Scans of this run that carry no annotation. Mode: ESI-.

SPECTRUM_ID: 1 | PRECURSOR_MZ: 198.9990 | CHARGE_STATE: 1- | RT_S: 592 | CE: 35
# MZ	Abund
58.992	22
67.018	8
68.994	28
78.958	2
83.012	18
90.970	3
96.958	2
96.968	5
111.007	11
128.996	100
129.035	1
130.991	2
146.986	16
156.942	2
176.941	1
180.942	1
181.133	2

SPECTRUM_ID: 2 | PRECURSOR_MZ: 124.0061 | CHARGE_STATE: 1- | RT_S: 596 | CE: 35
# MZ	Abund
79.956	45
88.877	5
124.006	100

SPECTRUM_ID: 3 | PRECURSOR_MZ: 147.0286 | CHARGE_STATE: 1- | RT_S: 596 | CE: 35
# MZ	Abund
59.012	23
71.012	23
75.007	35
85.028	80
87.007	78
129.018	43
147.028	100

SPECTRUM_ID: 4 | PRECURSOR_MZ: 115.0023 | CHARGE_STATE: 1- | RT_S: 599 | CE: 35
# MZ	Abund
68.100	4
68.994	14
71.012	100
71.049	10
74.992	5
115.003	10

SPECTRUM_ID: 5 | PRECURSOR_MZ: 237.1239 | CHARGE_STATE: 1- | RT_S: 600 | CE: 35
# MZ	Abund
55.049	2
59.012	5
61.987	3
64.009	2
78.958	13
97.056	2
136.931	3
152.926	2
166.053	25
168.047	2
193.134	11
194.938	3
218.910	3
237.124	100

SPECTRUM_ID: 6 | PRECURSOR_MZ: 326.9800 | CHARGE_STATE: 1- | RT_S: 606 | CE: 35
# MZ	Abund
58.034	2
62.963	6
80.973	21
102.004	2
124.073	2
142.816	3
181.026	4
199.037	100
244.998	51
259.926	3
263.009	57

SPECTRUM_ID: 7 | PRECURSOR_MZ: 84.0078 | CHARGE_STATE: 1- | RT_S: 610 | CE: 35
# MZ	Abund
58.297	92
63.461	91
73.870	100

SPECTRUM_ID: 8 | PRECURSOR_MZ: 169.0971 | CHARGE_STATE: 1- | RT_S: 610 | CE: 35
# MZ	Abund
71.013	22
77.056	5
78.958	8
80.964	8
82.028	5
89.023	13
96.959	49
97.040	6
125.096	15
128.967	10
150.937	10
150.970	25
169.097	100

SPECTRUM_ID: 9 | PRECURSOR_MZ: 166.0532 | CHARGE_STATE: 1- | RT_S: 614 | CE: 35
# MZ	Abund
79.956	32
80.964	3
122.032	1
166.053	100

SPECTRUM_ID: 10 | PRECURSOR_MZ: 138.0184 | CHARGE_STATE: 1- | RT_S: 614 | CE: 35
# MZ	Abund
55.521	3
78.958	100
83.344	3

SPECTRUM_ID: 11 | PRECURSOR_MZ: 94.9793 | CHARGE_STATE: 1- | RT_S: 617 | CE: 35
# MZ	Abund
76.969	100
94.979	69

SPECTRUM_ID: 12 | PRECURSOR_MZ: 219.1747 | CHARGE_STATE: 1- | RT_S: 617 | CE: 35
# MZ	Abund
164.938	1
219.175	100

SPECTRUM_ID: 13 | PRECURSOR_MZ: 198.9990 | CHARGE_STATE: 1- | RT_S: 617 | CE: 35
# MZ	Abund
58.993	20
68.994	24
90.970	2
96.959	1
111.019	2
128.959	2
128.996	100
129.037	1
130.991	3
146.986	15
154.959	1
156.941	1
181.133	2

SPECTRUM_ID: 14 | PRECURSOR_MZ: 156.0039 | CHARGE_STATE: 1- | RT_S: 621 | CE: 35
# MZ	Abund
92.049	6
112.014	100
128.107	4

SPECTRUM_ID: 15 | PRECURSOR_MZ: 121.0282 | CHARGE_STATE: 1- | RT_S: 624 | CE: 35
# MZ	Abund
73.946	1
93.033	11
94.992	7
119.118	1
121.028	100

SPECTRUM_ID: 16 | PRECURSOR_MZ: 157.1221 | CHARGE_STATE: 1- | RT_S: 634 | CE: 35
# MZ	Abund
70.917	3
74.993	2
90.970	29
102.904	3
113.059	7
139.074	3
144.812	3
157.122	100

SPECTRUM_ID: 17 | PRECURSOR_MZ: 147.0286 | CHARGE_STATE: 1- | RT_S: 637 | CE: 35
# MZ	Abund
85.028	40
115.002	51
142.018	44
147.028	100

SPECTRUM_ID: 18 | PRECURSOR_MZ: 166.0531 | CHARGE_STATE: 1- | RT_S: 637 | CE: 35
# MZ	Abund
79.956	33
80.964	3
122.031	1
166.053	100

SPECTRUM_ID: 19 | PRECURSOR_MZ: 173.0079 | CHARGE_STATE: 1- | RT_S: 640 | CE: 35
# MZ	Abund
85.008	2
85.028	100
85.052	1
111.007	8
129.018	15
154.946	3
154.959	3

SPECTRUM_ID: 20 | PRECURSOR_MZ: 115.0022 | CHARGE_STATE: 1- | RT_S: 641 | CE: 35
# MZ	Abund
68.994	12
71.012	100
71.049	12
73.040	3
115.003	12

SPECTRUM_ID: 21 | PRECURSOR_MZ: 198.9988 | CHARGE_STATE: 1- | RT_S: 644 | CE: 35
# MZ	Abund
58.992	22
68.013	1
68.994	27
96.959	4
98.954	16
100.959	2
111.019	1
128.954	1
128.975	1
128.995	100
129.033	2
130.991	2
146.986	15
155.009	1
180.988	1
181.134	2
198.999	1

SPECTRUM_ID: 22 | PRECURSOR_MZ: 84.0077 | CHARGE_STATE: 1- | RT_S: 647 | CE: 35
# MZ	Abund
50.576	74
55.176	81
58.155	76
64.350	91
77.259	100

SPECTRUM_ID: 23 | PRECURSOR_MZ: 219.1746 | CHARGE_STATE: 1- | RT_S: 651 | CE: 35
# MZ	Abund
96.959	5
98.954	2
113.059	1
157.050	1
201.039	1
219.175	100

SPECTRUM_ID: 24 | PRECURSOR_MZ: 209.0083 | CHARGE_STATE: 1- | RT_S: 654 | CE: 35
# MZ	Abund
61.957	1
87.007	6
96.959	3
118.941	4
121.028	100
147.008	16
152.917	7
159.848	2
165.018	28
169.097	3
175.171	2
190.997	5

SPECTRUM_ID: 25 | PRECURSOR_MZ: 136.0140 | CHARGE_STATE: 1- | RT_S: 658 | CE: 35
# MZ	Abund
65.997	44
67.051	5
104.122	5
109.941	66
121.961	5
136.014	100

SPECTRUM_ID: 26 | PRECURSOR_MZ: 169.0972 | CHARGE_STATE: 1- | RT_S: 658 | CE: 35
# MZ	Abund
71.013	6
76.048	6
106.979	21
125.096	13
150.937	9
169.097	100

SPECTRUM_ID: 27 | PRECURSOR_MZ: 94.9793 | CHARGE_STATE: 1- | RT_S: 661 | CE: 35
# MZ	Abund
76.969	100
94.979	69

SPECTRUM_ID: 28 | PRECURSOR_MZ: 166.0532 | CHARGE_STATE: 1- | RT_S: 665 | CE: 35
# MZ	Abund
79.956	33
80.964	2
122.032	1
166.053	100

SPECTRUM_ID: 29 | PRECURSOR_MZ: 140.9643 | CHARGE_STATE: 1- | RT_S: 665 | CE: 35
# MZ	Abund
68.013	1
69.016	2
74.972	1
74.992	100
122.906	12
127.843	1
140.964	2

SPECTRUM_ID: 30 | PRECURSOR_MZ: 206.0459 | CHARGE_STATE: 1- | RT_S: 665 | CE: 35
# MZ	Abund
62.011	1
63.063	1
79.956	6
120.935	1
164.200	2
165.998	1
166.032	2
166.053	100

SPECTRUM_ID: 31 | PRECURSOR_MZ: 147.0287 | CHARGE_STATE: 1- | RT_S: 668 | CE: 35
# MZ	Abund
85.028	57
87.007	62
147.028	100

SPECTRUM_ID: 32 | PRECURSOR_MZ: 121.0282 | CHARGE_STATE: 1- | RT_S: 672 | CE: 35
# MZ	Abund
93.033	10
94.991	12
108.020	2
121.028	100

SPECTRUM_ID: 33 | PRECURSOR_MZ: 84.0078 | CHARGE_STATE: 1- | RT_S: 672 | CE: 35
# MZ	Abund
51.658	100
56.105	90

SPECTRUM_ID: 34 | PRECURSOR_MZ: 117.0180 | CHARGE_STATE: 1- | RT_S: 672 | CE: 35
# MZ	Abund
59.012	2
60.992	26
72.968	10
73.028	100
74.992	9
90.970	2
99.007	10
99.924	4
117.018	26

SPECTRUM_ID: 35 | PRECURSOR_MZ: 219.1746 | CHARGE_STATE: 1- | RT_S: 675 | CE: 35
# MZ	Abund
219.095	1
219.175	100
219.211	1
219.217	1
219.267	1

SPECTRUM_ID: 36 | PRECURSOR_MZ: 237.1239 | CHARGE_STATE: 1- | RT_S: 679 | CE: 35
# MZ	Abund
59.012	5
61.028	3
61.987	5
80.059	4
94.979	4
99.078	3
111.000	3
128.900	3
131.082	4
166.053	38
173.870	3
193.133	18
218.911	4
237.124	100

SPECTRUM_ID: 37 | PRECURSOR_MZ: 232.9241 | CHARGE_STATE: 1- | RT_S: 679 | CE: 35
# MZ	Abund
128.137	4
141.995	3
210.917	5
213.958	4
214.913	100
232.924	64

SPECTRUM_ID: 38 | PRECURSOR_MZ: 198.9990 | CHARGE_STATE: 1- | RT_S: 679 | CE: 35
# MZ	Abund
58.992	21
68.994	27
74.992	1
90.970	3
111.019	1
124.079	1
128.958	1
128.996	100
129.036	1
130.991	1
132.983	1
146.986	13
154.958	1
155.106	1
155.993	1
158.985	1
159.113	2
172.976	3
180.943	2
181.133	2

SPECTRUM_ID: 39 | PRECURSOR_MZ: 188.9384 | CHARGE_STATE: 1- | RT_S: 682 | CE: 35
# MZ	Abund
56.994	68
59.984	9
74.992	4
87.007	22
99.041	3
103.015	3
114.963	10
129.998	3
148.961	26
162.959	7
188.938	100

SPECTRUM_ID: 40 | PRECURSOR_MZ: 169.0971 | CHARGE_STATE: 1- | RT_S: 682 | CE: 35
# MZ	Abund
52.030	5
62.930	5
71.013	6
108.998	7
125.096	9
169.098	100

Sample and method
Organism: Mus musculus
Mass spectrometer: Thermo Q Exactive Orbitrap
Health: diabetic pregnancy (hyperglycemic)
Genotype: Akita diabetic dam
Treatment: 13C-glucose infusion of dam for 3 hours
Time: embryonic day 10
Material: fetal heart
Sample: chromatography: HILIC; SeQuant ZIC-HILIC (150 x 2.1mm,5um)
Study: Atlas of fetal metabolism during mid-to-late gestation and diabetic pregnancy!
